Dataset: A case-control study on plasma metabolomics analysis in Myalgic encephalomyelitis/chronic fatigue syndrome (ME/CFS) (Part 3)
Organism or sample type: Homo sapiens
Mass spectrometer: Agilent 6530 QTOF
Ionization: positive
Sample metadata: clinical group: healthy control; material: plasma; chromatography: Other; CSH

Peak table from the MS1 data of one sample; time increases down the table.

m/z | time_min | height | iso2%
540.498 | 4.72 | 3.6e3 | -
886.399 | 4.72 | 3.5e3 | -
826.609 | 4.72 | 3.0e3 | -
165.114 | 4.72 | 2.7e3 | -
480.388 | 4.72 | 2.4e3 | -
828.440 | 4.72 | 6.0e3 | 83
840.618 | 4.72 | 5.8e3 | -
1205.383 | 4.72 | 5.5e3 | -
1207.386 | 4.72 | 4.6e3 | -
1538.109 | 4.73 | 4.5e3 | 52
429.369 | 4.73 | 3.4e3 | -
218.119 | 4.73 | 3.0e3 | -
816.592 | 4.73 | 2.9e3 | -
1018.839 | 4.73 | 2.7e3 | -
302.142 | 4.73 | 2.5e3 | -
1485.131 | 4.75 | 1.1e4 | 55
1206.384 | 4.75 | 4.0e3 | -
1526.102 | 4.75 | 3.2e3 | 58
779.551 | 4.75 | 2.9e3 | -
936.489 | 4.75 | 2.8e3 | -
1501.098 | 4.75 | 2.8e3 | -
1459.115 | 4.76 | 1.4e4 | 41
1447.116 | 4.76 | 1.1e4 | 45
380.279 | 4.76 | 9.7e3 | -
1428.120 | 4.76 | 5.8e3 | 44
300.150 | 4.76 | 5.6e3 | -
230.139 | 4.76 | 5.3e3 | -
1471.108 | 4.76 | 4.7e3 | -
841.471 | 4.76 | 4.1e3 | 71
350.253 | 4.76 | 3.7e3 | -
1488.111 | 4.76 | 3.6e3 | -
726.057 | 4.76 | 3.6e3 | -
242.119 | 4.76 | 3.4e3 | -
1017.840 | 4.76 | 3.3e3 | -
592.945 | 4.76 | 3.2e3 | -
1077.334 | 4.76 | 3.0e3 | -
1535.129 | 4.76 | 2.9e3 | -
214.093 | 4.76 | 2.7e3 | -
1537.120 | 4.76 | 2.6e3 | -
707.587 | 4.77 | 5.7e3 | -
